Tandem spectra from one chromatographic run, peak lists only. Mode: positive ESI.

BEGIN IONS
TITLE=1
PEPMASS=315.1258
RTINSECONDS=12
274.9405 83
270.9537 84
256.9270 84
252.9705 75
250.9377 635
242.9593 80
240.9488 86
235.9625 178
234.9613 999
232.9281 480
222.9457 156
220.9770 101
219.9854 85
218.9825 398
216.9876 81
216.9505 599
214.9180 290
206.9659 220
204.9347 205
200.9729 134
198.9389 182
194.9479 158
192.9851 73
190.9891 169
188.9562 76
186.9235 126
178.9713 154
176.9390 387
172.9526 78
170.9411 83
162.9913 113
158.9284 506
154.9665 77
154.9416 70
140.9180 86
84.9601 586
END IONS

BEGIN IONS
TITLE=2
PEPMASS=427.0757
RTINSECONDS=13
365.1044 78
321.0496 66
297.0457 63
296.0659 84
281.0404 46
280.0465 95
279.0386 999
263.0626 72
261.0271 376
249.0447 48
245.0822 125
244.0796 693
237.0278 174
226.0719 61
219.0165 189
213.0063 61
207.0170 57
203.0249 68
201.0108 55
195.0168 55
189.0076 154
177.0088 124
170.9974 142
161.0145 116
158.9961 110
143.0016 79
104.1087 53
98.9764 57
END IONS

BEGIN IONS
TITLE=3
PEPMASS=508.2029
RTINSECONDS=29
420.1181 18
246.0802 11
245.0782 13
167.0895 104
166.0863 830
163.0599 20
149.0586 59
145.0483 15
132.0532 12
131.0490 39
121.0839 125
120.0808 999
107.0483 13
103.0534 23
END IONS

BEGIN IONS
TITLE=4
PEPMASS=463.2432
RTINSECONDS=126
299.1390 134
240.1334 129
239.1513 135
239.1120 60
215.1417 198
181.0945 66
137.0770 73
136.0767 999
129.1008 120
119.0501 55
END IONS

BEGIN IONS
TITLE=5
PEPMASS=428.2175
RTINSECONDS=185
398.1704 130
397.1661 664
391.1667 148
380.6738 299
380.1720 650
366.1723 135
363.1779 444
346.1486 133
345.1668 119
324.6540 407
302.1471 420
296.1609 152
294.1209 128
270.1071 123
269.1066 999
266.1249 483
265.1288 123
264.1229 145
259.1344 113
252.0837 284
249.1008 123
241.1111 270
237.1250 149
235.1205 309
217.1190 553
207.1242 189
199.1096 114
196.0888 108
181.0984 148
166.0605 278
155.0939 220
110.0719 919
104.0521 184
101.0701 168
84.0462 113
70.0666 276
END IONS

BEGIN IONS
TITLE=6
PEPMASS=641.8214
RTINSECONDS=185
641.8208 122
631.2752 144
628.2979 49
573.3306 56
533.7653 57
485.2380 59
471.2408 59
428.6939 114
398.1720 50
397.1642 230
391.1740 95
381.1733 60
380.6773 95
380.1727 271
366.1717 47
364.1814 53
363.1778 219
325.1603 49
324.6543 111
316.1410 68
315.1748 112
314.1715 999
314.0869 55
302.1469 77
269.1051 240
266.1246 88
252.0810 75
241.1118 70
235.1196 180
218.1222 48
217.1199 581
195.1133 54
173.1248 78
166.0634 109
110.0700 62
70.0660 70
END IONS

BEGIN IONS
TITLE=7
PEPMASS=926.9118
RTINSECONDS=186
907.5022 34
906.4939 116
905.4943 226
789.4113 34
788.4150 81
771.4053 43
770.4015 72
752.3931 34
717.3771 35
700.3744 34
699.3683 78
681.3561 38
616.3288 36
598.3215 39
529.2987 90
495.1797 47
428.2496 89
366.1334 35
329.1825 146
293.1085 34
292.1029 328
275.0959 143
274.0918 999
256.0812 111
238.0714 34
232.0784 45
215.0573 54
214.0715 40
204.0863 118
197.0446 143
186.0770 72
179.0334 51
167.0342 160
138.0551 37
126.0527 49
121.0275 59
END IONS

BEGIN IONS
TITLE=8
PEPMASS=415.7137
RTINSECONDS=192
405.1847 40
404.1810 107
403.1759 731
386.1507 87
376.1830 82
375.1800 583
358.1550 87
316.1803 133
315.1783 646
273.1379 206
272.1353 999
256.1125 41
255.1082 324
227.1154 123
218.1135 42
213.0894 100
212.1046 40
201.0883 92
200.1505 137
200.1020 116
195.0744 74
188.0934 78
183.1509 88
183.1234 177
157.1092 50
156.0665 41
155.0803 46
130.0477 43
129.1038 66
120.0828 49
112.0877 106
104.0533 65
101.0705 50
84.0840 47
84.0449 210
70.0670 132
END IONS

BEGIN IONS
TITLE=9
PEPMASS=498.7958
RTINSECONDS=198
494.3349 71
436.2582 65
424.2569 112
408.2610 65
382.2548 122
381.2504 330
354.2209 70
353.2545 190
353.2190 153
325.2214 91
311.1725 117
308.1980 82
270.1806 63
269.1685 184
268.1651 999
247.1043 285
240.1365 328
239.1506 476
230.0764 301
228.1337 102
213.0517 256
199.1799 110
198.1353 92
197.1287 502
195.0406 63
188.0662 194
185.0574 134
171.0406 119
170.1363 78
169.1333 493
157.1324 71
133.0598 346
129.1020 433
87.0574 60
86.0973 251
84.0817 164
END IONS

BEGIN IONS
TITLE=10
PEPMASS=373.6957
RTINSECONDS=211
360.1687 43
340.1411 55
320.1666 45
309.1740 50
308.1731 283
290.1593 300
261.1596 72
253.0913 79
251.1509 103
234.1193 54
225.0968 203
223.1067 51
215.0250 187
207.0865 118
197.0997 46
197.0129 110
195.0909 55
189.1253 75
180.0757 57
179.0915 84
179.0015 67
166.0600 75
155.1194 43
152.0801 122
149.0780 47
148.0761 141
146.0599 43
143.1173 188
137.0775 57
136.0760 223
135.0682 50
132.1006 254
129.1006 54
111.0735 72
110.0718 999
86.0973 331
END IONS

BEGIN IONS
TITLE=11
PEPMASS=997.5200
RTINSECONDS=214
997.5220 379
979.5112 17
867.4712 23
866.4687 81
865.4670 160
785.3635 40
753.3852 27
752.3840 54
658.3290 17
657.3268 76
656.3251 205
653.3177 18
571.2984 55
570.2958 278
569.2934 999
552.2691 52
526.2885 54
525.2779 17
524.2747 53
508.2786 32
472.2408 52
455.2152 42
438.2423 27
437.2379 96
429.2358 32
411.2253 28
411.1870 49
409.2423 32
342.2024 40
325.1583 21
324.1557 90
227.1030 18
213.1597 47
195.1144 16
185.1660 43
185.0918 25
END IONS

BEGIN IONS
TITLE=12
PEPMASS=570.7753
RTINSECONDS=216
470.2405 112
454.2155 95
453.2080 173
451.2706 97
449.2478 109
421.2586 121
383.2018 151
382.6981 224
356.1693 92
341.1386 134
331.1541 157
323.1273 89
314.1435 232
313.1396 999
296.1268 80
295.1291 354
293.1101 122
277.1189 84
267.1324 80
266.1191 151
265.1190 526
233.0847 84
232.0803 238
217.1198 120
214.0691 84
198.1136 116
196.0594 125
187.1071 141
185.0915 80
166.0500 107
157.0941 109
152.0696 103
147.0776 89
136.0753 121
130.0510 102
110.0730 148
END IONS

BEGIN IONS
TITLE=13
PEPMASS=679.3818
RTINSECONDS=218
653.3715 29
653.3329 22
652.8638 64
652.3619 69
638.3203 30
637.8611 41
637.3609 74
622.3159 21
524.3155 25
466.2668 20
459.2585 23
445.2605 24
440.2617 46
437.2061 26
433.2470 22
425.2361 29
424.7291 23
419.1942 22
407.1907 26
291.1308 31
281.1494 22
263.1382 21
245.1338 134
244.1289 999
230.1375 44
227.1041 63
226.1173 25
216.1376 26
211.1427 20
197.1268 22
194.1164 20
169.1348 27
147.0763 167
133.0614 20
129.1014 31
86.0968 29
END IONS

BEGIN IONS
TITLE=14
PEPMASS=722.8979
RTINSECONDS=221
714.3967 25
709.3568 14
696.8837 19
696.3826 41
695.8843 49
681.8793 22
681.3825 36
680.8766 35
643.3793 20
525.2858 13
510.2812 16
494.2233 14
468.2436 25
441.2546 14
440.2511 63
431.2246 15
396.1812 16
366.1632 15
327.1599 13
317.1664 23
309.1426 18
299.1589 40
281.1508 57
279.1359 24
252.1409 17
251.1395 61
246.1346 21
245.1323 153
244.1290 999
227.1028 62
216.1328 19
216.0970 22
204.0861 19
173.1296 22
147.0754 162
130.0494 29
END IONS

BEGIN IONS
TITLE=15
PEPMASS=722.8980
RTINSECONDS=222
696.3768 63
695.8823 55
681.3832 38
622.0317 38
440.2530 54
409.7063 26
343.1973 27
317.1684 44
309.1441 59
299.1588 53
281.1515 51
279.1334 43
278.1113 26
268.1712 26
251.1501 28
250.1208 39
245.1315 159
244.1285 999
227.1024 38
216.0980 40
204.0881 45
169.1348 51
147.0762 182
136.0777 37
130.0521 28
129.1049 26
END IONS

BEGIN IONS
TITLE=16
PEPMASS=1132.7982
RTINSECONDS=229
996.0594 33
886.4229 30
746.3526 36
732.9048 29
732.4140 52
725.4041 28
657.2404 53
640.3595 32
599.2980 28
500.2346 63
495.1812 85
429.2003 39
366.1411 63
302.1503 29
293.1027 61
292.1021 385
275.0969 129
274.0914 999
257.0876 30
256.0816 68
247.1292 58
232.0807 29
215.0595 48
205.0862 38
204.0858 383
197.0455 80
196.0611 61
186.0760 228
179.0337 66
171.1130 28
167.0329 127
157.1335 37
144.0655 106
138.0549 109
126.0539 103
121.0286 52
END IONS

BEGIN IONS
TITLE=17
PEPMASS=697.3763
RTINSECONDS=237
697.3771 679
649.8929 49
649.3905 325
648.8905 825
648.3879 999
640.3755 39
639.8766 110
629.4176 63
628.4139 190
591.8770 42
591.3723 115
590.8772 120
540.3259 39
539.3248 80
535.3362 83
534.8355 139
534.3329 220
526.7795 39
500.3564 79
492.2918 143
491.7883 205
478.2920 85
477.7910 130
388.2782 43
387.2723 93
311.2064 93
288.2055 74
229.1185 146
226.1199 107
202.1251 69
201.1238 530
198.1238 49
183.1140 47
175.1194 162
129.1039 49
86.0970 178
END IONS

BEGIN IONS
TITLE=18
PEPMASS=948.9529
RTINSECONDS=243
948.9581 250
939.9447 282
841.4111 510
840.9116 861
840.4099 739
826.4066 259
825.9025 486
825.4027 723
809.4174 237
755.3405 238
623.3154 305
612.2855 307
611.2830 788
593.2759 265
582.2715 221
581.2773 602
516.2134 312
499.2007 275
498.1989 999
495.2256 341
480.1880 415
468.1882 548
424.1876 373
390.1776 253
369.1389 490
351.1296 836
333.1208 574
321.1198 719
261.1229 390
243.1094 333
240.0992 260
233.1298 280
200.1399 301
187.1078 716
136.0763 297
129.1015 799
END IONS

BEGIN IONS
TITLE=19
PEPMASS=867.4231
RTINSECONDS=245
841.4081 403
840.9080 612
840.4053 494
826.4039 237
825.9033 363
825.4009 321
809.4166 284
755.3397 237
624.3212 180
623.3174 471
612.2849 196
611.2812 415
581.2717 354
521.2388 213
516.2087 290
498.1969 578
495.2235 434
480.1879 202
468.1875 434
424.1855 635
390.1760 367
369.1401 542
351.1297 682
333.1187 322
321.1190 581
315.2025 350
261.1234 714
258.1080 196
244.1277 334
243.1086 415
233.1275 475
210.0874 183
200.1393 346
187.1073 788
136.0755 373
129.1020 999
END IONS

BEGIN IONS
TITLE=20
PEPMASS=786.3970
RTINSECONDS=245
786.3938 46
755.3383 67
684.2999 47
624.3204 61
623.3180 172
521.2382 62
504.2647 52
503.2614 163
496.2289 52
495.2234 166
486.2360 39
425.1888 61
424.1859 217
391.1793 175
390.1769 759
373.1511 130
363.2008 50
358.1756 39
345.1548 44
315.2029 87
262.1263 52
261.1228 325
245.1254 46
244.1242 160
243.1086 999
233.1279 207
226.0818 227
217.1331 45
215.1132 73
209.0549 60
200.1387 46
187.1076 184
136.0753 89
132.0767 246
129.1020 127
120.0810 82
END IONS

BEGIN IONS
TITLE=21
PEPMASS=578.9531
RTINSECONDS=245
549.3003 127
534.2138 138
516.2077 339
498.1987 226
495.2257 164
469.1871 149
468.1843 286
424.1861 344
405.7184 130
405.2146 121
387.1486 122
369.1397 348
363.2027 121
351.1296 365
341.1481 113
333.1192 146
327.1355 156
323.1338 128
321.1181 366
299.1398 181
293.1231 132
262.1273 148
261.1218 579
258.1068 170
244.1284 298
243.1084 170
234.1318 158
233.1284 992
210.0883 116
200.1378 311
187.1076 426
147.0765 132
136.0755 825
129.1020 999
120.0794 121
70.0671 233
END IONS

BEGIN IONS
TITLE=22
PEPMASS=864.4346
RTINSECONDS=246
841.4029 220
840.9072 323
840.4055 432
825.9023 208
825.4022 338
809.4153 309
755.3372 274
629.2963 168
623.3201 420
611.2806 445
581.2705 318
521.2379 161
516.2071 348
498.1988 492
495.2232 364
480.1850 193
468.1865 381
424.1853 447
390.1763 259
369.1408 493
363.2051 174
351.1303 593
333.1189 347
321.1189 430
315.2024 304
293.1228 171
261.1224 597
258.1075 174
244.1290 320
243.1083 362
233.1275 475
210.0869 163
200.1387 311
187.1074 775
136.0758 263
129.1019 999
END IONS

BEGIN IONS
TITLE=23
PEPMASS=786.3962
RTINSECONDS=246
755.3405 60
652.8444 63
652.3391 53
624.3213 58
623.3178 134
521.2380 58
504.2659 49
503.2593 114
496.2269 57
495.2238 156
425.1892 56
424.1873 268
391.1791 156
390.1759 647
373.1514 123
363.2025 49
315.2023 71
263.1374 63
262.1258 71
261.1230 388
245.1283 107
244.1275 303
243.1083 999
235.1433 82
233.1275 260
226.0815 222
217.1326 117
215.1135 72
209.0554 98
200.1390 59
187.1073 197
147.0767 49
136.0751 145
132.0765 271
129.1021 195
120.0804 115
END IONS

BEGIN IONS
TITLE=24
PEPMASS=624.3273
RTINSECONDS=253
622.0288 999
596.3124 11
573.8116 11
558.0159 39
541.0082 12
540.0056 107
477.9889 42
475.9942 24
455.9862 24
444.2144 14
426.2025 14
415.9717 18
413.9751 13
396.1922 16
393.9705 25
355.1648 10
351.9606 11
345.1825 25
331.9546 12
327.1702 15
326.1699 12
297.1594 23
264.1230 25
245.1290 13
240.1341 11
227.1034 23
217.1339 18
199.1081 15
186.1239 13
169.0968 12
129.1021 22
120.0807 34
END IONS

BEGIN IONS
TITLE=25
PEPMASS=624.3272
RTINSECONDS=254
622.0286 999
558.0172 46
541.0096 15
540.0052 120
477.9891 45
475.9944 25
462.2326 11
455.9862 26
444.2154 15
426.2033 12
415.9735 16
413.9755 19
396.1917 12
393.9707 26
373.1754 12
345.1815 30
331.9554 15
327.1707 18
326.1698 12
297.1599 18
264.1225 19
245.1280 10
240.1343 11
227.1022 33
219.1490 20
217.1333 17
199.1079 15
186.1239 14
129.1019 26
120.0807 42
END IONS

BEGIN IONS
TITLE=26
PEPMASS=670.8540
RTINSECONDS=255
635.3317 213
634.3312 706
538.2714 57
537.2776 85
521.7634 105
521.2596 118
502.2797 115
480.2567 118
474.2809 80
463.2538 61
456.2012 60
440.2293 76
439.7339 75
424.1938 54
392.1940 115
365.2198 115
337.2274 138
317.6744 65
301.1916 73
300.1908 399
270.1202 276
268.1650 75
263.1371 74
261.1234 67
252.1366 98
245.1276 132
235.1419 85
217.1342 219
216.1229 63
202.1256 85
201.1235 999
174.1328 53
173.1298 605
155.0825 115
136.0754 177
110.0705 111
END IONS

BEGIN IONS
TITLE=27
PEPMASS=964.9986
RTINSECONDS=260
956.4971 128
955.9936 183
955.4934 160
938.4856 57
937.9860 76
937.4899 68
816.4421 58
734.8788 46
734.3801 80
733.8796 80
652.8504 77
652.3507 88
571.2753 113
543.2829 48
541.2706 92
444.2367 118
426.2282 134
409.2129 79
408.2143 291
378.2050 224
345.1672 120
327.1550 188
317.1715 124
309.1442 199
300.1933 55
299.1617 131
281.1507 131
279.1361 136
251.1395 86
245.1313 141
244.1303 999
217.1360 47
204.0879 74
201.1233 62
147.0783 94
136.0778 49
END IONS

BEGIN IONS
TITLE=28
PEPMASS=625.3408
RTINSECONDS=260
623.0342 250
622.0317 999
594.3065 11
593.8103 18
559.0241 11
558.0183 44
541.0084 26
540.0082 131
477.9903 59
475.9968 35
455.9883 27
415.9741 22
413.9789 19
393.9721 34
351.9635 15
331.9543 17
299.2080 28
289.9453 12
281.1976 11
279.1700 25
191.1176 14
183.1505 16
129.1031 15
120.0812 84
101.0708 10
84.0825 14
END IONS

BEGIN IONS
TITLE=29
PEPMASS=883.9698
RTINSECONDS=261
883.9691 138
816.4373 92
734.8798 35
734.3743 61
733.8759 92
703.3547 38
695.3473 47
653.3475 47
652.8456 97
652.3464 107
560.3068 39
530.7833 37
530.2836 46
502.2774 56
464.2579 34
463.2569 103
435.2621 43
408.1919 45
365.2202 40
341.1812 36
337.2231 35
301.1962 117
300.1920 675
263.1380 34
261.1238 47
255.1704 50
245.1303 195
244.1297 999
235.1438 54
227.1029 42
217.1346 130
202.1267 55
201.1240 665
173.1289 248
147.0763 153
136.0767 113
END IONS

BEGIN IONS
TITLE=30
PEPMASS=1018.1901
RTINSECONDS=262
887.4597 47
886.4598 101
884.4447 62
883.4329 56
835.4272 44
810.4205 49
809.4188 92
788.4384 101
787.4312 171
755.3470 70
700.3507 43
642.3708 91
641.3702 281
640.3681 999
623.3218 87
543.3167 72
535.2733 44
521.2402 43
509.2754 77
495.2257 65
491.2603 60
425.1964 46
424.1920 85
410.2037 54
404.1689 58
386.2436 61
378.1827 53
323.1701 84
315.2032 56
261.1201 91
233.1288 108
231.1176 73
197.1299 44
187.1093 134
129.1038 84
120.0813 52
END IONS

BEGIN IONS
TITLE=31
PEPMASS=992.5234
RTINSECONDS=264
992.5238 952
915.5101 240
914.5103 504
897.4808 280
883.4333 572
810.4214 286
809.4162 620
802.4316 230
801.4219 504
784.3995 414
654.3586 374
637.3307 400
624.3205 238
623.3180 717
617.3015 287
549.3044 328
526.2991 389
509.2717 231
504.2232 373
495.2249 585
424.1852 543
386.2386 301
357.1514 478
342.1800 226
315.2026 553
298.2140 374
261.1235 724
243.1085 225
233.1292 380
228.1336 264
200.1400 370
187.1082 999
185.1283 659
157.1328 431
129.1018 768
86.0965 288
END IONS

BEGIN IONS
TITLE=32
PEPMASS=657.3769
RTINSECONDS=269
630.8609 189
630.3586 225
615.8596 205
615.3560 254
556.8185 187
524.7869 234
524.2864 321
515.7806 302
515.2786 410
501.2776 215
500.7766 371
500.2740 520
468.2442 216
467.7426 376
459.2391 250
458.7367 400
444.2341 294
443.7329 447
441.3080 266
419.7172 330
419.2167 652
410.7121 254
410.2112 419
405.2234 376
404.7267 306
396.2135 332
395.7069 353
395.2067 748
381.7094 189
381.2081 392
297.1563 178
231.1703 999
211.1439 462
183.1496 470
86.0974 390
70.0659 223
END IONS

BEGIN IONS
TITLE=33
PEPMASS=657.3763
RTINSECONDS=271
630.8647 238
630.3607 232
615.8578 242
615.3549 215
593.3062 215
580.8272 174
557.3172 196
524.7874 318
524.2829 418
515.7793 285
515.2813 424
500.7738 318
500.2737 498
468.2456 247
467.7420 407
459.2402 276
458.7397 449
443.7324 358
441.3067 221
419.7196 417
419.2176 877
410.7146 333
410.2100 492
405.7224 169
405.2219 344
404.7282 347
396.2128 244
395.7076 381
395.2046 557
381.2074 254
297.1548 262
231.1700 999
211.1437 468
183.1493 492
86.0971 512
70.0663 254
END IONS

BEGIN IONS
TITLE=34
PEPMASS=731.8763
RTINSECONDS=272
612.3416 62
609.3503 94
594.3225 79
581.3434 57
572.2747 57
571.2785 102
562.2665 57
541.2702 84
426.2249 65
409.2109 54
408.2140 169
408.1754 68
405.2269 51
399.2020 86
378.2071 74
366.2242 44
365.2203 252
345.1670 46
338.2231 72
337.2223 264
327.1550 110
299.1603 101
261.1247 56
252.1327 50
251.1384 57
246.1306 43
245.1286 86
231.1127 54
230.1133 999
229.1542 120
217.1343 80
213.0899 106
211.1465 57
183.1501 234
155.0852 74
120.0796 79
END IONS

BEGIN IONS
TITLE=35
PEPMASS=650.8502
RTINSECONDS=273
610.3422 36
609.3389 92
595.3265 54
594.3267 150
581.3386 58
463.2556 49
426.1776 48
408.1895 32
399.2008 85
397.2458 34
366.2221 55
365.2189 212
338.2265 73
337.2230 337
301.1928 65
300.1916 288
298.1157 34
270.1244 30
261.1222 41
252.1345 103
245.1288 71
240.1698 42
231.1168 134
230.1141 999
217.1339 75
213.0863 121
202.1261 43
201.1234 345
183.1488 124
174.1309 33
173.1283 291
155.0824 136
136.0752 77
133.0605 59
120.0811 52
70.0663 69
END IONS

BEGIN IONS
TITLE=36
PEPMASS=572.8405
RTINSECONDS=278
566.3080 111
565.3105 161
548.2850 52
494.2387 100
479.2618 47
461.2906 61
456.2458 64
447.2782 47
435.1930 69
428.2464 63
365.1880 103
344.1664 61
343.1626 296
261.1302 70
251.1514 107
231.1597 50
230.1569 179
229.1546 999
229.1182 148
223.1522 44
211.1479 44
201.1236 62
183.1533 40
110.0701 153
86.0980 74
70.0656 74
END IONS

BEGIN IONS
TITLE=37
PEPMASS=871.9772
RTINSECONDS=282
724.8591 40
655.3606 31
643.3339 45
609.3320 37
521.2780 39
463.2603 53
365.2157 52
337.2266 49
326.2062 38
326.1704 33
314.1733 28
300.1927 222
299.1336 28
261.1220 45
246.1290 33
245.1329 144
244.1287 999
227.1045 67
217.1278 31
201.1253 138
200.1392 28
173.1292 67
147.0764 117
136.0782 72
130.0514 43
129.1022 29
120.0808 42
70.0644 29
END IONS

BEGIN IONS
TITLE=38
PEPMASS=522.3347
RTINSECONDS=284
470.2945 67
462.2930 61
461.2839 64
421.2819 79
377.1956 80
376.1977 288
365.2376 207
364.2338 532
348.2067 50
324.2291 78
319.2163 51
308.1962 99
296.2355 58
279.1441 109
261.1306 75
260.1614 162
252.1545 150
251.1516 999
243.1325 66
234.1240 218
223.1543 216
212.1494 59
211.1446 406
184.1522 72
183.1492 352
166.0607 174
147.0750 550
138.0626 87
131.0514 49
130.0510 652
110.0727 118
86.0960 102
84.0461 69
70.0662 65
END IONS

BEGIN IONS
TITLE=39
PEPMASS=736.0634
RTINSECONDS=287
725.3268 153
711.3943 301
684.4045 139
683.4001 258
547.2068 138
530.1988 184
529.1956 562
511.1842 206
501.2000 170
500.1875 206
499.1830 659
461.2692 177
401.1519 134
400.1490 458
382.1382 249
376.2146 160
372.1580 393
370.1378 405
342.2005 131
342.1458 367
294.1084 213
292.1293 166
289.1165 179
276.0987 286
259.1095 179
232.1722 224
231.1707 999
211.1436 386
197.1277 149
183.1494 314
169.1323 219
136.0767 293
86.0974 544
END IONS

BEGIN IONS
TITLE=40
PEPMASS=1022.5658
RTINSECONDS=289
1022.5660 453
1014.0594 237
1013.5608 350
1013.0598 278
996.5524 352
996.0523 700
995.5506 999
995.0481 952
986.5447 142
981.5486 142
981.0447 247
980.5436 425
980.0441 360
937.0095 149
936.5104 154
880.4667 171
879.9670 180
838.4016 129
731.4567 182
730.9550 196
725.3170 136
547.2050 215
530.1965 218
529.1941 684
511.1848 252
500.1869 139
499.1848 548
441.3081 449
418.1616 166
400.1520 361
382.1405 194
372.1564 199
370.1413 320
342.1473 176
280.1192 186
231.1710 187
END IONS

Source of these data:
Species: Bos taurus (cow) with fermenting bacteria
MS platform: maXis
Preparation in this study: Ethanol-water extraction (FoodOmics protocol); C18 reverse-phase UHPLC, Bruker maXis Impact HD, ESI positive, MS and MS/MS; sulfadimethoxine internal standard.
Material: yogurt
Method: C18 reverse phase, positive ESI, maXis Impact
Brand: Sun Valley Dairy
Extract: ethanol-water (19:1)
Project: Sytem wide MS class 2018 Food group 4 milk yogurt
Keywords: yogurt, milk, food, GFOP
Repository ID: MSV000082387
